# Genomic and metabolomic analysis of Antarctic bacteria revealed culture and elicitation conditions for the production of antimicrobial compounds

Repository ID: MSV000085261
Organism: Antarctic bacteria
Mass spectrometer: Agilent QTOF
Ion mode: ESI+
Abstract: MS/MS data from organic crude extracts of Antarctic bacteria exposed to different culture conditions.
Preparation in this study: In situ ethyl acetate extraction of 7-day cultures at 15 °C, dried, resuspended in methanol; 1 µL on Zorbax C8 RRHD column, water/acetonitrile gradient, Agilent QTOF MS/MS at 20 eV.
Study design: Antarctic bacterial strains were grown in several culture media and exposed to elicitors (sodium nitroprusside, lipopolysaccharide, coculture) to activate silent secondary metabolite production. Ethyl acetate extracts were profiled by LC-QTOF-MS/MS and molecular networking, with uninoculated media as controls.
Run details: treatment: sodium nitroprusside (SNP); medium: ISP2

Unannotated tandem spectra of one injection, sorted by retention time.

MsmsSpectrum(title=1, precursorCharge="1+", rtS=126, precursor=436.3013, MZ=[89.0127,124.0223,144.0196,145.0454,151.0980,176.0739,177.0326,178.0569,217.9655,294.9813,295.1023,317.1730,318.1836,319.1641,337.1770,358.9974,390.2351,418.2310,421.1436,433.7460,434.0534], y=[10,6,6,4,11,12,7,9,14,8,4,9,10,8,100,4,7,6,8,3,4])

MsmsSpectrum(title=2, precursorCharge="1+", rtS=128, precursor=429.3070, MZ=[81.0254,83.0370,94.9866,109.0018,119.9925,122.0076,123.0114,124.0240,136.0215,150.0371,151.0437,164.0563,188.0130,194.0444,207.0559,208.0598,221.0646,227.9894,231.0625,234.0567,235.0456,235.0902,249.1021,254.1948,264.0921,275.1111,289.1244,317.1387], y=[6,5,14,28,6,28,8,7,7,7,9,7,4,8,100,29,6,4,6,4,4,10,15,4,3,10,10,11])

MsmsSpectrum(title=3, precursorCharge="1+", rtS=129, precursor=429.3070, MZ=[429.2617], y=[100])

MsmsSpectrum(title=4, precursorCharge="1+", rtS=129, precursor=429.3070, MZ=[79.0081,109.0005,136.0180,194.0515,207.0553,219.9427,249.1068,263.1324,265.0963,289.1335,355.1756,411.2373,413.2592], y=[36,17,20,32,100,16,40,30,67,16,37,26,17])

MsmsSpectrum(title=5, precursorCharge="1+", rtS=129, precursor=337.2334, MZ=[69.0273,72.0341,81.0281,109.0511,113.0485,118.0344,150.0202,173.9979,207.0304,210.9990,226.1350,261.0548,301.2415], y=[52,36,17,37,14,100,44,38,59,29,22,19,25])

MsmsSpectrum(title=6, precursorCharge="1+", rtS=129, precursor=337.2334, MZ=[55.0156,72.0373,95.0386,135.0705,161.0211,161.0719,194.0435,209.0444,213.0192,222.0813,266.9658], y=[21,100,16,16,7,30,10,17,52,15,5])

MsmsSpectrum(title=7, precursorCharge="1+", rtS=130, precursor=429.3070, MZ=[230.2129,299.1801,427.7754], y=[77,65,100])

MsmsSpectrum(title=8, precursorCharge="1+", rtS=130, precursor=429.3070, MZ=[70.0207,122.0075,158.9159,217.9011,254.1882,265.0946,373.0703,411.2580,412.1702,412.2428], y=[62,58,53,76,41,43,56,54,45,100])

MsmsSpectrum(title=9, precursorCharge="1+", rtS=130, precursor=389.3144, MZ=[72.0360,79.0112,98.0519,112.0255,113.0566,114.0411,131.0671,133.0532,147.0235,157.0423,161.0809,164.0968,171.0674,175.0550,175.0921,179.0820,197.0729,211.0894,227.1188,241.1413,243.1576,259.1500,260.1520,261.1622,310.1972,347.2495,353.1876,371.2509], y=[6,5,6,16,18,12,100,5,3,5,5,3,3,4,13,3,4,5,4,8,4,17,7,3,3,5,3,5])

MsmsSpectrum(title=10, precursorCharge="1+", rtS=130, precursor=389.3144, MZ=[55.0134,60.0022,67.0110,71.9997,72.0371,73.0403,79.0078,81.0230,89.0578,91.0062,93.0257,95.0365,97.0168,105.0194,107.0363,114.0413,115.0422,119.0358,129.0168,131.0351,131.0673,133.0515,135.0330,143.0345,149.0391,160.0644,161.0862,330.2319], y=[10,11,7,32,52,10,15,6,5,11,7,7,6,14,6,100,5,6,4,8,14,18,7,11,6,5,5,4])

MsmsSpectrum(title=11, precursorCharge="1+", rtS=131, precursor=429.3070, MZ=[69.0539,174.9774,238.1718,239.1754,259.0126,263.0074,298.1749,312.1205,317.0805,318.0768,346.0599,347.0666,348.0726,385.1249,388.3347,393.3452,411.3606,414.2915], y=[28,31,19,15,50,26,26,51,48,24,100,27,92,32,38,35,19,23])

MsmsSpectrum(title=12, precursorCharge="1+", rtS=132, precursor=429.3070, MZ=[58.0813,59.0839,69.0523,81.0897,83.1033,86.1208,87.1229,95.1015,109.0057,126.1136,133.0527,154.1064,157.1261,173.9749,174.9761,176.9711,198.1495,256.1940,330.2994,364.7072,413.3225], y=[17,5,27,15,4,25,5,15,14,45,10,11,17,7,100,19,12,5,9,5,9])

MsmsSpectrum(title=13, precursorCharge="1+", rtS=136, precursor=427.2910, MZ=[89.0586,127.1262,132.1038,145.1074,166.0878,210.1092,213.0522,286.1930,394.3447,410.3254,412.3402,421.2693,427.2950], y=[1,1,1,1,1,1,1,1,1,1,3,1,100])

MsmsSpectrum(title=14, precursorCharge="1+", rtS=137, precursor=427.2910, MZ=[115.0515,158.9688,166.0764,263.2371,267.2231,327.1847,341.3524,346.0493,358.0464,371.1527,394.2240,398.9092,399.1094,409.1834,411.2227,412.3387,424.9730,425.3101,427.2957], y=[4,3,7,4,4,5,1,4,8,8,8,4,6,7,6,5,1,2,100])

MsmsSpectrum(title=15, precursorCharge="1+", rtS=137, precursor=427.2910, MZ=[69.0348,81.0671,86.0992,97.0635,110.0562,132.1021,133.1040,140.1108,154.0928,170.0790,204.0945,220.1710,256.1761,280.1920,300.0591,317.1826,317.2122,324.3220,325.3336,344.2529,354.1579,385.0428,385.1035,392.2679,393.2777,412.0297,419.0204,427.2914], y=[7,7,6,5,4,15,10,5,11,5,7,5,2,6,5,3,2,12,2,2,5,3,7,2,5,6,1,100])

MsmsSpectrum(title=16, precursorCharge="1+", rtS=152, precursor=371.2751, MZ=[355.0735,356.0831,358.0755], y=[100,68,41])

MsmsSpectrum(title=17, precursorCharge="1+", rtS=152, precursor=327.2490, MZ=[86.0658,106.0939,213.7941], y=[100,40,38])

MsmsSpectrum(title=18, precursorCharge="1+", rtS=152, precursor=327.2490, MZ=[57.0771,58.0738,70.0732,71.0916,74.0661,81.0795,85.1068,88.0826,89.0093,102.0990,105.0760,106.0932,134.0672,148.0978,159.1312,296.3023], y=[58,5,69,9,6,5,20,100,3,22,3,26,3,6,7,4])

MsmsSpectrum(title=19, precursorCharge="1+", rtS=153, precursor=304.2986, MZ=[57.0736,58.0675,71.0909,73.0109,85.1020,89.0638,91.0571,92.0589,95.0877,121.0280,212.2409,213.2382,214.2431,236.0809,304.3024], y=[9,43,6,3,4,8,93,4,4,4,52,12,8,5,100])

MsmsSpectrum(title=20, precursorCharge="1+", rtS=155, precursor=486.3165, MZ=[154.0440,155.1156,210.0887,214.0747,251.1638,258.2661,269.2246,279.2010,323.2870,389.3192,395.1599,432.2106,443.3580,457.2475,483.4238,483.5530,486.3173], y=[5,3,2,1,1,2,5,2,1,1,1,2,1,2,1,1,100])

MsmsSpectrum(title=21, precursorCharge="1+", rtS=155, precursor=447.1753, MZ=[71.0803,73.0646,86.0569,120.0446,123.1131,156.1377,173.1286,185.1246,197.0214,198.0235,199.0265,200.0347,213.0904,217.1385,219.0947,222.1449,225.0691,237.1289,247.1314,251.0709,251.1585,252.0752,255.2162,267.2054,418.2631,447.1707], y=[2,2,3,4,2,4,5,5,100,17,4,3,3,7,13,2,5,2,7,15,2,4,3,2,3,8])

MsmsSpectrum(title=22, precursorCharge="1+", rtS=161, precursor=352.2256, MZ=[72.0843,86.0958,86.9841,89.0578,120.0474,132.1036,231.1202,240.1086,244.1132,252.9102,288.2198,288.2379,289.2455,290.2438,291.2487,310.1699,335.2919,336.3237,337.3174,340.2285,352.2292], y=[2,3,2,8,2,5,2,3,2,2,11,8,2,27,3,4,2,20,1,1,100])

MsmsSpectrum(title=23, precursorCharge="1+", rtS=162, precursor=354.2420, MZ=[86.9868,87.0608,109.0533,122.0587,127.0573,136.0716,144.0469,150.0942,178.1169,179.1274,192.1380,207.1631,220.1739,234.1795,235.1852,276.2286,290.2426,291.2538,336.3192,336.3395,337.3232,337.3503,339.2212,354.2452], y=[2,1,2,5,1,1,1,1,3,2,2,1,2,1,2,1,17,3,5,3,3,2,2,100])

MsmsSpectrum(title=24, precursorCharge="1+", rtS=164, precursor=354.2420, MZ=[132.1050,177.1292,266.1454,266.9905,290.2464,325.1400,336.3305,337.3278,338.3311,354.2461], y=[3,1,1,3,3,4,5,2,2,100])

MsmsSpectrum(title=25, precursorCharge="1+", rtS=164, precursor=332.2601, MZ=[71.0875,89.0630,90.0361,91.0174,107.0694,108.0507,110.0462,149.1276,151.0960,209.1140,210.1003,237.1411,257.2551,268.2616,268.7135,269.2639,270.2740,272.2567,291.2094,314.2549,315.2542,332.2603], y=[11,11,5,6,4,20,6,8,15,3,3,7,6,100,3,10,6,2,5,14,11,32])

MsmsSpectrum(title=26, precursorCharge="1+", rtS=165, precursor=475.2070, MZ=[117.0016,126.0994,154.0907,172.9951,197.0228,198.0309,225.0408,247.1336,251.0631,326.2886,355.3460,417.3398,419.2375,431.3100,458.2636,472.4950,475.2094], y=[1,2,2,1,42,12,2,3,3,2,1,1,2,2,2,1,100])

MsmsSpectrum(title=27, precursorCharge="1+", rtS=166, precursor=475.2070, MZ=[107.0867,164.0728,197.0215,198.0252,209.1206,212.1617,223.0375,225.0721,247.1304,248.1132,248.1436,251.0703,252.0731,262.1036,277.1791,301.1827,304.2147,363.2902,364.2852,417.3205,458.3232,475.2127], y=[4,4,100,15,2,3,5,2,4,4,2,15,3,2,4,3,3,4,3,3,4,18])

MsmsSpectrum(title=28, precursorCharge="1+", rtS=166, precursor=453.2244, MZ=[142.0320,149.1332,187.0498,197.1229,225.1524,230.1102,253.1824,253.2075,293.2124,369.1813,385.1869,411.1979,436.3703,438.4696,453.2250], y=[12,12,17,7,100,41,39,12,8,15,8,7,15,14,96])

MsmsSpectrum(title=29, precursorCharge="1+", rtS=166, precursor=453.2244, MZ=[67.0541,85.1033,137.0199,158.0562,176.0748,183.0420,184.2221,189.1039,206.1163,225.1495,226.1550,229.0863,230.0925,233.1500,235.2557,253.1815,254.0642,254.1795,256.2568,259.1328,283.1397,283.2637,326.3014,326.3561,332.1085,354.3299,424.2135,435.2588], y=[10,6,8,6,18,5,9,11,12,100,10,13,8,4,6,13,4,11,10,11,6,13,10,9,7,13,11,7])

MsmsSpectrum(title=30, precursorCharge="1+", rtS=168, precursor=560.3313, MZ=[61.0143,81.0676,84.0806,91.0519,95.0843,97.1038,121.0989,130.0656,137.0623,141.0295,147.1139,163.0697,186.2214,187.0421,189.0979,204.0992,250.1368,253.1815,261.2210,266.9947,268.3107,310.2360,313.2712,322.2770,328.0436,338.3502,411.1173,471.2029], y=[64,78,60,43,50,73,71,61,50,66,59,100,57,65,57,58,73,56,45,60,45,74,58,43,62,55,43,47])

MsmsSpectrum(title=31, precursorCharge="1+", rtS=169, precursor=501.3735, MZ=[59.0459,71.0844,107.0608,111.1146,112.1167,129.0995,133.0995,137.0783,147.0615,149.9279,150.0846,163.0504,175.0321,181.1004,182.0470,203.1710,211.1341,226.0905,227.1720,231.2030,238.0840,262.0326,265.1827,281.2623,361.2865,399.2903,459.2984,501.3794], y=[14,15,19,12,12,11,21,16,13,24,17,23,15,21,18,13,18,26,32,12,13,45,16,17,13,17,13,100])

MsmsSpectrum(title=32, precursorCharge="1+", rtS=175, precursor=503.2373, MZ=[112.0446,119.0840,135.0525,147.0688,160.0780,164.0984,166.0443,169.0759,197.0194,198.0297,217.1208,219.1740,237.1307,242.2853,251.0638,254.2546,275.1607,281.0481,303.1927,330.2019,338.2994,385.2596,387.2462,387.3237,408.4124,485.3399,490.0385,503.2423], y=[13,23,68,12,12,17,10,14,100,21,16,15,9,11,26,24,23,26,10,12,16,11,12,12,24,9,15,28])

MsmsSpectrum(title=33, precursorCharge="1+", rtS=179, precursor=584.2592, MZ=[59.0612,286.1343,295.2213,299.1390,300.1453,302.0008,370.8722,388.2922,421.1727,456.2015,494.1957,517.3416,542.3721,567.4639,582.6089,584.2580], y=[13,19,3,56,28,1,3,3,5,4,5,1,7,4,4,100])

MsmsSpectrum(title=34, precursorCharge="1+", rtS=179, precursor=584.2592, MZ=[87.0439,165.0915,191.1038,247.1428,254.1383,283.2095,284.1227,286.1290,287.1318,288.1460,294.0990,299.1384,300.1410,301.1370,301.1582,306.2148,315.1402,335.2344,341.0096,359.2607,415.1759,457.2892,464.2126,472.6514,476.3571,479.2288,540.2603,584.2612], y=[4,7,5,7,9,6,10,30,8,6,3,100,17,8,4,3,4,5,4,6,4,4,3,3,3,4,4,27])

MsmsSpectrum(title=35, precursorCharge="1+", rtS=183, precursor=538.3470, MZ=[72.0877,85.1005,111.0627,195.1106,206.0854,228.2327,284.2935,285.2256,302.3033,311.2853,343.2400,411.2291,521.3745,521.4175,523.3792,525.2592,536.2959,538.3496], y=[4,3,2,4,1,1,3,2,2,1,2,2,2,1,2,1,1,100])

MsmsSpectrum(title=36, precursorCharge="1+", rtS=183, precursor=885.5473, MZ=[59.0592,331.1855,388.2696,569.2906,651.2118,668.3088,738.4229,830.4720,842.3644,879.8519,883.3766,885.5569], y=[41,10,14,17,4,11,5,20,14,5,10,100])

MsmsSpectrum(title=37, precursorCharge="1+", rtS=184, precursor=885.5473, MZ=[89.0634,109.1000,184.0756,221.1130,311.2983,337.2267,387.3728,415.2973,416.2521,547.3197,561.3839,564.3768,575.5191,594.2402,612.2551,613.2426,614.2691,631.2730,668.6653,670.2854,728.4287,830.4156,831.4261,832.4128,839.2537,844.4136,853.4171,885.5526], y=[7,15,6,9,19,7,10,9,10,7,5,6,7,19,27,13,9,8,8,5,5,100,53,8,9,5,8,39])

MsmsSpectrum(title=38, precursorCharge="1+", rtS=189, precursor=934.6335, MZ=[326.2978,356.2031,584.3707,655.2960,749.3982,777.3380,805.4799,805.5026,890.3947,892.4085,892.4601,893.4136,894.4224,927.6249,932.1238,932.3726,934.6261], y=[17,4,4,2,7,2,18,11,15,5,4,20,17,7,5,6,100])

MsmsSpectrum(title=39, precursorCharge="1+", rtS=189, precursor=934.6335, MZ=[59.0480,205.1295,220.1712,281.0585,317.1948,325.1181,333.1993,358.1571,378.1182,413.2217,415.0267,415.1674,416.1705,581.2347,637.2827,676.5307,677.4430,693.3707,732.4406,735.3420,823.3359,855.5308,862.3794,890.5723,892.3876,893.4126,894.4296,899.6953], y=[100,22,28,20,70,22,53,26,26,20,36,79,49,68,19,25,30,22,54,46,24,41,26,38,57,55,32,32])

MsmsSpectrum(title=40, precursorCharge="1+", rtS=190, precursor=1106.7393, MZ=[842.5833,1100.2532,1106.7500], y=[1,1,100])

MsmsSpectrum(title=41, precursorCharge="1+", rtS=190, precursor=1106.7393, MZ=[99.0740,209.1226,314.2147,381.3005,436.8019,455.2766,534.3773,556.3061,601.3533,616.5582,643.3706,649.3781,661.3724,671.5219,683.3795,690.4202,691.4031,838.4531,842.6066,859.5932,860.5740,860.6247,861.5992,913.6495,962.6489,1099.7122,1099.9874,1106.7460], y=[1,1,1,1,1,1,1,1,1,1,1,1,1,1,1,2,1,1,1,1,1,1,1,1,3,1,1,100])

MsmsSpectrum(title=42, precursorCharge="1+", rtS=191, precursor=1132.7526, MZ=[338.7900,782.3264,985.6984,1126.2336,1127.4645,1132.7616], y=[1,1,1,1,1,100])

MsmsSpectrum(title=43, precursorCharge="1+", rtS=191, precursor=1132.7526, MZ=[373.0604,983.2048,986.7125,1126.0208,1132.7627], y=[1,1,1,1,100])

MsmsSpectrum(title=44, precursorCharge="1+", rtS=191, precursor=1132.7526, MZ=[59.0620,177.0980,322.1413,334.2085,536.3283,559.2379,591.3450,600.3367,614.3292,614.3534,615.2711,626.4990,628.4041,643.3731,645.3934,703.5610,838.4605,838.4832,842.5764,849.6083,955.6432,968.5768,985.7017,986.7069,1088.7330,1090.7092,1114.7928,1132.7607], y=[1,1,1,1,1,1,1,1,1,1,1,1,1,1,1,1,2,1,1,1,1,1,1,1,1,1,1,100])

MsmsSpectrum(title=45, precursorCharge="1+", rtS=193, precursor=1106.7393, MZ=[340.2522,629.5290,662.3675,729.9965,907.9386,958.6773,959.6760,960.6736,965.4973,1100.0211,1100.7286,1106.7424], y=[3,1,1,2,1,1,1,1,1,1,1,100])

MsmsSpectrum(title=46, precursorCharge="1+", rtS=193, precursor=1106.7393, MZ=[142.0480,490.2891,661.3777,667.3277,790.3931,860.6040,913.6446,959.6500,960.6735,963.9344,1062.6948,1078.7366,1100.8926,1101.0073,1104.0050,1104.6367,1106.7438], y=[3,2,6,3,2,2,2,2,1,2,2,1,1,1,1,1,100])

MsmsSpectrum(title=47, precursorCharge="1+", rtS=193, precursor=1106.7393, MZ=[87.0415,240.0933,258.2439,275.1782,291.2122,344.1430,421.2081,439.2468,446.2908,502.2600,520.2658,532.3802,559.5020,615.3785,632.4996,683.3731,683.4868,884.7072,915.6545,959.6540,1019.2308,1032.7651,1050.7855,1062.7050,1063.7192,1065.6932,1101.2483,1106.7422], y=[3,2,1,4,3,1,1,2,2,1,1,1,2,2,1,1,2,2,2,3,2,1,1,2,2,1,1,100])

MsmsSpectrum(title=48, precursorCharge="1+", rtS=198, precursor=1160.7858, MZ=[1160.7933], y=[100])

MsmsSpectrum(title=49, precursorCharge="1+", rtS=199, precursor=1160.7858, MZ=[390.2490,1160.7965], y=[1,100])

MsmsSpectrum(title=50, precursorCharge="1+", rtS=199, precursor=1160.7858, MZ=[639.3268,1013.7177,1160.7926], y=[1,1,100])

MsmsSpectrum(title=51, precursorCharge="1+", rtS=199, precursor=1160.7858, MZ=[112.0251,403.2315,408.2123,530.3144,592.3299,639.3333,820.4405,824.6187,834.6211,839.4494,995.7102,1070.7456,1105.5695,1160.7924], y=[1,1,1,1,1,1,1,1,1,1,1,1,1,100])
